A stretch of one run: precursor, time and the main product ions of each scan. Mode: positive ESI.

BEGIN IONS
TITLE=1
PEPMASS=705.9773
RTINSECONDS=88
127.9923 6
246.9852 4
286.9339 6
391.9720 6
393.9636 4
419.3363 4
465.6849 7
516.8775 5
526.6767 5
554.9658 6
582.0123 6
602.0236 14
622.0136 5
622.0688 4
623.9044 5
632.3159 4
644.0081 100
645.0021 23
660.0048 6
685.9728 10
686.4150 6
705.9794 59
END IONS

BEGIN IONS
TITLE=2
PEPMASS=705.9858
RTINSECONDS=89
107.0286 5
134.9329 7
266.9313 7
288.9304 4
292.9812 4
303.9847 5
374.0320 6
385.8023 5
399.4107 4
458.3471 5
478.1774 5
518.0065 12
519.0300 7
520.0030 5
602.0140 18
603.0423 12
644.0023 100
644.8656 6
645.0127 15
645.9982 4
704.2772 5
705.9853 61
END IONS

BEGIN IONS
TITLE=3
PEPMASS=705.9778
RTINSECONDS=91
204.9709 9
248.9532 6
274.9275 6
307.9497 5
310.9954 5
402.9189 8
422.3672 5
473.9104 6
480.9984 6
507.8281 6
519.9969 5
521.9987 5
537.9179 7
539.9995 10
597.9587 6
602.0178 19
622.0202 14
644.0147 100
644.1524 5
645.0078 27
689.9536 7
705.9819 79
END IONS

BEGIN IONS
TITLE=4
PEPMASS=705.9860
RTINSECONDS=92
250.8047 7
284.9372 8
290.9144 8
301.0232 8
312.9388 7
331.1293 10
442.1460 11
486.8105 7
518.0011 8
532.9440 7
535.8546 9
541.0129 7
561.9991 11
565.9874 7
601.9007 7
602.0184 25
622.0291 7
623.0398 7
639.3926 12
644.0112 100
645.0204 18
646.0196 26
END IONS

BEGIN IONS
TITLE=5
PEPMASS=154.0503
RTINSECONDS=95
78.9996 10
106.9907 4
125.0049 4
130.9798 7
131.9763 5
148.0338 7
154.0475 100
END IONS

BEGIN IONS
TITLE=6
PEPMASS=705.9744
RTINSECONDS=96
86.9071 5
243.9368 6
245.9361 8
275.9392 6
359.9191 11
373.9703 8
400.8233 6
562.0071 6
595.9495 6
602.0274 13
603.0292 8
622.0140 7
631.8880 8
643.7703 7
643.9578 8
644.0138 66
645.0030 7
646.0048 6
683.9778 6
685.9818 15
689.0090 6
705.9758 100
END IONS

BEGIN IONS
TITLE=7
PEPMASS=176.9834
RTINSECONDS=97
88.9548 30
114.9689 30
116.0693 100
119.0451 93
128.9544 62
131.0003 50
135.9434 43
158.9595 61
159.9648 43
167.0237 77
END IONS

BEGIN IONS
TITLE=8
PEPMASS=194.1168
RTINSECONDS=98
84.9583 8
91.0511 7
107.9583 7
133.0888 9
135.0453 18
137.0587 10
149.0110 8
153.1560 6
175.0735 9
175.1455 8
178.0859 5
194.1195 100
END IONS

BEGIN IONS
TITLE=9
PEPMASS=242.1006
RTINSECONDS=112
105.0372 8
124.0449 8
137.1309 7
138.0626 8
149.0070 7
153.0574 8
156.0482 7
159.0211 8
163.0234 8
182.0795 8
187.0084 7
200.9783 6
220.9838 12
224.0959 9
225.1210 7
242.1026 100
END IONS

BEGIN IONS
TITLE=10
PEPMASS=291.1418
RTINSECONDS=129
81.0332 6
124.0860 4
137.0108 7
145.1029 3
146.0116 5
180.8858 4
185.9793 6
186.0841 6
187.0596 5
214.1627 5
219.1159 8
223.9794 4
234.0989 3
255.0121 7
255.0678 5
262.0659 9
279.0648 7
280.9210 6
289.0907 10
289.1339 6
291.1427 100
END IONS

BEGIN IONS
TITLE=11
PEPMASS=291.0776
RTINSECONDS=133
84.9581 11
117.0652 7
132.0948 8
135.0274 8
137.0441 10
151.0269 7
158.8978 8
159.0696 6
166.0931 8
174.1143 9
187.9971 8
192.0079 8
193.0178 6
221.0719 17
232.1950 8
237.1369 7
247.0907 8
251.0812 8
256.1268 8
289.0886 44
289.1678 10
291.0802 100
END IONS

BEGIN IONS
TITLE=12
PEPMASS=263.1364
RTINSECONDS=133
261.1304 100
263.1354 39
END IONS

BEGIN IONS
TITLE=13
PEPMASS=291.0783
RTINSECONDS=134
97.9953 9
127.0475 5
130.9624 5
132.0683 7
145.0871 7
156.9753 6
165.1620 4
166.9939 5
172.1117 5
177.0398 16
203.0620 5
205.0036 4
221.0606 10
222.0195 12
228.1075 6
231.0839 8
248.0373 15
273.0923 5
289.0867 51
289.1499 7
289.1746 9
291.0809 100
END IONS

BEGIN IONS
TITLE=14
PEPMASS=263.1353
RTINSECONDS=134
261.1304 100
263.1351 31
END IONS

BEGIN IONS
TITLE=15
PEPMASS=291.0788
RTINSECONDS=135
96.9371 5
115.0066 5
116.0421 6
140.0881 7
168.9964 6
173.0781 5
173.9964 5
178.9982 7
185.0671 6
207.0501 7
207.0818 7
221.0623 8
225.0669 7
231.0850 11
233.0708 6
238.9754 5
239.0816 5
249.0419 5
265.0968 11
272.1015 5
289.0874 100
291.0809 81
END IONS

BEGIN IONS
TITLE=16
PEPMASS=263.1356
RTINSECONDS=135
261.1303 100
263.1349 33
END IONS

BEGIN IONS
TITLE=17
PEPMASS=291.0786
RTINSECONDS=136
84.0827 6
151.0307 8
151.0946 5
156.9822 5
173.0255 5
174.1043 4
177.0392 5
189.0470 5
195.0567 6
203.0542 5
221.0380 5
221.0711 5
231.0934 11
233.0620 6
233.0959 10
249.0404 5
250.0025 5
260.0675 5
288.1101 4
289.0916 100
289.2580 5
291.0816 74
END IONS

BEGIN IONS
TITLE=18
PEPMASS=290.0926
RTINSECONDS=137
125.0563 9
130.0862 9
158.9224 13
163.0905 11
174.1166 11
194.9839 13
195.0622 15
203.0668 11
203.0935 14
221.0645 25
231.0833 46
239.0416 13
244.1568 10
246.1501 12
251.0746 9
253.9837 13
254.1198 11
266.9305 16
272.1305 9
287.0293 14
288.1370 19
290.0928 100
END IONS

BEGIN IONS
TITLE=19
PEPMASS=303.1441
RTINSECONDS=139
113.0610 7
115.0358 7
121.1058 7
123.0732 6
145.1000 8
156.0648 10
195.0818 6
200.1355 8
212.1070 7
224.8872 9
236.0511 7
236.9849 8
240.0327 10
244.1489 6
247.0052 6
249.0561 7
256.0285 7
264.0360 6
277.0958 7
277.9893 6
301.1813 9
303.1415 100
END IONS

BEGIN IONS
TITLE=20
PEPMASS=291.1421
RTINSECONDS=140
98.9764 5
125.0715 6
133.0634 6
144.0999 7
167.0827 6
187.1158 6
192.1078 6
205.0185 4
205.0964 4
225.1482 6
256.9328 4
259.0196 7
259.1182 15
279.0777 6
280.9220 5
289.0857 5
289.1477 5
291.1401 100
END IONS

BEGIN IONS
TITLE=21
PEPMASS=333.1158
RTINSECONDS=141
129.1025 23
133.0894 15
133.9327 12
143.0843 24
187.0564 12
198.0982 12
225.0428 21
227.0535 17
227.2010 26
232.0619 12
236.0840 17
244.9911 16
285.0780 17
315.1331 10
317.1182 25
327.0438 13
331.1019 12
331.1344 17
331.1689 13
333.1126 100
END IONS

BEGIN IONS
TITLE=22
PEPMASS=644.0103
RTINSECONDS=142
196.9951 7
270.0335 6
271.9691 7
378.0256 8
453.0840 12
485.1776 9
507.1316 6
511.2871 6
521.1885 9
522.1284 8
542.1654 6
542.9542 8
568.2496 6
602.0219 22
603.0397 11
604.0109 6
611.3511 7
622.9882 6
641.0001 23
641.2549 6
641.4930 7
644.0163 100
END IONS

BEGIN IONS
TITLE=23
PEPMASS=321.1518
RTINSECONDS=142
145.0480 5
155.0726 4
181.0377 5
220.0744 5
233.1619 5
241.0862 5
257.0313 6
259.1106 7
264.9481 5
275.0905 4
295.1023 5
303.1407 12
304.1424 8
319.1349 100
321.1507 52
END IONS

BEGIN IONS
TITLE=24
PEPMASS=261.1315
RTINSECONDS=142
132.0994 5
143.0073 7
174.1082 8
177.0093 12
188.0729 12
261.1289 100
END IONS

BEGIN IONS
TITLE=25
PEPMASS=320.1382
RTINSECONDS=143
121.0832 7
134.0137 9
144.0782 6
172.1702 9
197.0732 6
205.0893 8
218.1279 7
222.1527 8
231.0784 15
259.0749 9
259.1091 6
260.8824 6
275.1113 41
276.1077 7
277.0904 8
277.1205 8
279.2126 9
294.9945 7
303.1364 43
310.0357 8
318.0906 7
320.1408 100
END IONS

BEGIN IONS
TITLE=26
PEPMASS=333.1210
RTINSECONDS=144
94.0640 7
146.0321 6
155.1147 4
161.8563 9
173.0578 6
175.1002 5
176.1228 5
193.0947 6
193.1272 9
200.1082 5
227.2085 6
229.0879 4
231.0788 4
236.1349 5
275.1158 6
278.1072 8
281.1347 5
297.0385 6
309.0625 11
331.1386 5
331.1632 6
333.1179 100
END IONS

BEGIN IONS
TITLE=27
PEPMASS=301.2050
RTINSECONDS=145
89.0596 21
133.0851 26
177.1114 15
283.1747 100
284.1778 13
END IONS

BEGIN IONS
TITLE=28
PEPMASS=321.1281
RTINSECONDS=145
251.0779 4
261.1293 4
319.1353 100
321.1301 35
END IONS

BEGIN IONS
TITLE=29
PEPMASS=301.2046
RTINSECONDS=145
89.0589 23
133.0856 25
177.1124 12
283.1749 100
284.1794 14
END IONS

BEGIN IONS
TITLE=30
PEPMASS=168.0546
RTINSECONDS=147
84.9581 4
100.9915 2
113.0357 4
114.9712 2
122.0396 2
124.0289 1
126.0434 11
132.9817 3
133.0349 1
135.0483 2
139.0514 18
140.0540 2
141.0509 2
143.0023 1
146.0407 4
148.0575 14
151.0982 2
152.9540 1
155.0394 2
162.0076 3
163.0262 2
168.0545 100
END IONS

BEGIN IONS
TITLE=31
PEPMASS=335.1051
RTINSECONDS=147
207.0558 5
221.0688 4
225.0658 5
233.0714 6
251.0796 13
265.0981 5
275.1122 9
333.1149 98
335.1071 100
END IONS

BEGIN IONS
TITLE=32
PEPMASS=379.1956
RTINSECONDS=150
111.1184 6
121.0987 6
136.0741 5
163.9526 5
165.0966 8
179.0008 6
215.0282 5
228.2100 8
251.0813 7
271.0582 4
274.1431 5
285.1291 6
293.9006 4
300.0882 5
327.1693 6
330.1246 9
337.0274 4
361.1219 5
361.1527 19
362.1493 16
377.1429 8
379.1931 100
END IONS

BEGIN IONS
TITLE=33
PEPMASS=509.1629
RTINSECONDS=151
141.0632 4
145.0487 4
174.9929 4
195.0641 3
196.0583 5
201.1384 4
217.1010 7
234.9895 3
278.9572 3
299.0532 5
303.1477 4
305.0516 3
327.1314 3
349.1190 4
362.8672 3
393.2053 3
423.0869 4
429.1505 5
443.9425 3
489.1772 4
490.1905 3
509.1664 100
END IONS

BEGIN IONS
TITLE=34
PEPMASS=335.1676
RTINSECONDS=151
85.0657 6
114.0577 4
129.1026 4
146.0893 4
164.0735 3
165.0437 6
174.0938 3
187.9743 4
194.1161 5
219.1515 3
221.0349 3
243.0775 4
257.0493 6
259.1520 5
273.0092 4
285.9843 3
300.1368 4
303.1440 16
304.1481 5
330.7375 6
333.1211 12
335.1643 100
END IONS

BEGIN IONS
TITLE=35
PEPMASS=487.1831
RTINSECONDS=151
139.0114 7
163.0082 7
164.0300 8
207.0537 9
226.9219 7
227.9440 10
231.0538 7
242.1443 7
251.0772 9
340.9733 8
363.1726 7
376.0291 8
390.2247 8
393.2097 100
394.2132 10
407.1019 7
409.1725 12
423.2233 18
434.2274 7
471.2410 7
485.1285 9
487.1780 44
END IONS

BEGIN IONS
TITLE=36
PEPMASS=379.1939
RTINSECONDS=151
144.1026 8
160.0109 9
179.1207 6
189.0411 6
193.0618 7
211.1527 7
237.1134 7
245.9362 6
251.9001 8
260.9778 9
285.9565 7
303.1457 10
319.2180 6
321.1293 11
342.0920 8
346.9970 12
359.2469 6
360.1506 7
361.1461 32
364.1077 6
377.1410 29
379.1910 100
END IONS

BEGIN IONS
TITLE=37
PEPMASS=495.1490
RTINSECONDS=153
108.9960 3
145.0928 5
211.0293 3
214.1183 3
265.1118 3
287.1482 3
313.0291 3
326.0106 4
327.1318 3
329.7786 4
340.0673 3
375.1855 7
395.2088 3
412.2899 3
416.1927 3
464.2438 4
465.1878 3
471.0688 4
478.7898 3
493.0998 4
493.2269 12
495.1488 100
END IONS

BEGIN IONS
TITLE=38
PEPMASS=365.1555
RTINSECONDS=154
319.1284 5
363.1609 100
365.1565 84
END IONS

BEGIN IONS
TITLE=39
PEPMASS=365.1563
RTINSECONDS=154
305.1603 7
363.1620 100
365.1578 82
END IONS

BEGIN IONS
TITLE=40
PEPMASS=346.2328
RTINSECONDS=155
89.0590 43
133.0856 44
177.1124 17
183.0781 5
221.1381 5
327.2014 100
328.2046 27
329.2056 5
344.2278 5
END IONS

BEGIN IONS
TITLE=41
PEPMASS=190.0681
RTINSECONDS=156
117.0403 3
118.9226 3
122.0410 2
126.0444 6
133.0189 4
135.0488 2
139.0528 23
145.0172 4
147.0155 3
148.0556 8
152.0578 2
161.0654 49
164.0263 5
167.0370 3
167.0632 6
168.0574 15
181.0426 3
184.0413 3
190.0671 100
END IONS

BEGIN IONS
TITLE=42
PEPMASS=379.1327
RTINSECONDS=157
277.0979 7
319.1363 15
320.1399 4
377.1422 100
379.1328 56
END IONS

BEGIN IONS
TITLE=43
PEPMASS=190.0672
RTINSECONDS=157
93.0688 3
103.0778 4
113.0355 4
118.9969 2
129.0891 2
138.9112 2
139.0517 22
145.0168 2
146.0408 3
148.0558 5
152.0619 4
155.0493 5
159.0275 2
161.0636 32
163.0328 3
167.9862 3
168.0536 3
171.0277 3
178.9980 2
181.0376 6
182.0825 4
190.0684 100
END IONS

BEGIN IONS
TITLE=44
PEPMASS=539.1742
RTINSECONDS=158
125.0172 3
195.0584 3
215.9915 3
218.0751 3
218.9201 3
221.0477 4
239.0847 3
271.0100 2
305.0294 3
306.0657 2
319.1144 2
356.0689 3
360.9731 2
419.2175 10
420.1998 2
424.2222 2
437.2335 3
444.2965 2
455.1311 2
476.7033 3
537.1736 7
539.1740 100
END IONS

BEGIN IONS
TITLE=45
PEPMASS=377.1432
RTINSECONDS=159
87.0415 1
94.0225 1
113.9560 1
133.0788 1
148.0541 1
149.9896 1
207.0545 1
238.0531 1
279.1304 1
289.2299 1
290.1972 1
316.6715 1
319.1365 10
320.1412 2
328.8606 1
331.1339 1
337.9982 1
347.1645 1
354.0420 1
359.0903 1
375.1743 1
377.1417 100
END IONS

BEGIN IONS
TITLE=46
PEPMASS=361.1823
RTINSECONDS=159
100.0768 6
103.0390 7
150.0238 6
184.0239 5
186.1137 7
199.0644 7
215.1472 8
223.0939 6
236.1183 6
275.0212 9
282.8459 6
299.2611 6
301.1934 5
303.1394 49
304.1471 12
305.1563 37
308.1260 6
339.0771 6
343.1254 5
343.1914 8
359.1810 7
361.1837 100
END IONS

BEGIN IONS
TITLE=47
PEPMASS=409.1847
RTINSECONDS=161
407.1888 100
409.1842 94
END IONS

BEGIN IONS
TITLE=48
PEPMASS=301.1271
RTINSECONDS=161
89.0591 4
101.0618 7
113.0922 6
117.0728 6
132.1009 5
157.0195 5
161.1023 5
181.0630 4
183.0752 6
201.1134 9
205.0883 8
207.0354 5
225.1616 4
235.0506 5
241.0757 5
245.1130 4
253.1424 7
254.1162 5
255.0760 5
268.8135 6
279.0152 5
301.1243 100
END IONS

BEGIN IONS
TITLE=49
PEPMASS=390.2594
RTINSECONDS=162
89.0593 36
133.0856 39
177.1119 18
205.0910 8
221.1376 6
371.2276 100
372.2311 24
373.2334 4
388.2535 15
END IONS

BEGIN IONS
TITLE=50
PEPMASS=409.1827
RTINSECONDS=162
349.1841 5
407.1891 82
409.1842 100
END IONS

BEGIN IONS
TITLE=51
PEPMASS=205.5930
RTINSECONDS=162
119.0053 7
139.0510 25
145.0182 23
148.0576 11
152.0608 7
161.0650 66
163.0291 16
181.0388 12
183.0787 100
184.0801 10
189.0417 13
204.0917 5
END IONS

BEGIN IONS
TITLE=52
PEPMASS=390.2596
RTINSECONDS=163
89.0592 36
133.0857 34
177.1120 19
221.1387 5
371.2274 100
372.2310 25
373.2341 4
388.2546 16
END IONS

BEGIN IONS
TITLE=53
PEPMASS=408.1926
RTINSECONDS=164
349.1837 60
350.1876 13
408.1925 100
END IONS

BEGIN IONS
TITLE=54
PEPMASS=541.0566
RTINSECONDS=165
156.0109 50
271.0317 100
272.0332 12
273.0285 6
END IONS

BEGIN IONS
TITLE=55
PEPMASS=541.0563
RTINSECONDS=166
156.0111 43
157.0145 4
271.0317 100
272.0343 17
273.0298 6
END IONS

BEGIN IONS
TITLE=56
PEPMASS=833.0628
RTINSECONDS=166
293.0132 100
294.0179 14
295.0127 8
563.0392 16
564.0351 5
END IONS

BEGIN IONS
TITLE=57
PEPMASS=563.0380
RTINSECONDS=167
133.0615 4
254.1103 4
271.0338 12
293.0122 100
293.0934 5
294.0120 6
295.0062 12
295.1635 4
311.0253 5
416.2058 8
466.7754 7
549.2800 5
560.0816 5
END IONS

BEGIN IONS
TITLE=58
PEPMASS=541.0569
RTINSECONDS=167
156.0115 45
157.0128 6
227.1035 20
271.0315 100
272.0355 15
273.0270 9
END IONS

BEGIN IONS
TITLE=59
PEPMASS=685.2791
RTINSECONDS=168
89.0587 18
133.0854 24
156.0115 11
177.1127 12
271.0310 7
371.2261 4
415.2536 100
416.2567 15
END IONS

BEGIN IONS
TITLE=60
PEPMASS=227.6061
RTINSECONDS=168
137.0105 6
139.0503 11
146.0215 5
148.0598 7
161.0622 25
163.0257 15
171.0333 5
174.0726 12
183.0783 46
189.0428 10
196.0913 6
204.9683 4
205.0918 100
207.0527 40
END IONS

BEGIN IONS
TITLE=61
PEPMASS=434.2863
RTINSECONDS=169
89.0592 38
133.0857 39
177.1120 20
221.1380 8
415.2535 100
416.2571 23
417.2586 4
432.2804 32
END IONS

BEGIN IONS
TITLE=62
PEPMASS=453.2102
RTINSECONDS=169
393.2097 13
451.2150 100
453.2136 12
END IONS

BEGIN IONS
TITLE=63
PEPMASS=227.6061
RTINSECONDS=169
89.0577 6
117.9853 6
124.9875 5
126.0438 10
133.0017 5
137.0096 5
139.0530 18
145.0193 11
148.0569 14
152.0610 7
161.0647 49
162.0932 5
163.0307 10
180.1004 8
181.0365 12
183.0772 60
189.0424 15
199.0431 6
205.0902 100
207.0548 40
207.0939 6
218.0950 5
END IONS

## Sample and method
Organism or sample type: Homo sapiens
Mass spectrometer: maXis
Preparation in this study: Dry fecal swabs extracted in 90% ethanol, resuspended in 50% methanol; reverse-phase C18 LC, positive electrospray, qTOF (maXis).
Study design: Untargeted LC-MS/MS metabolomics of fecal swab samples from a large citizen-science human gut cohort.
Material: feces
Clinical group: unhealthy (not otherwise specified)
Extract: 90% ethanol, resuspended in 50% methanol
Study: AmericanGut3K dataset
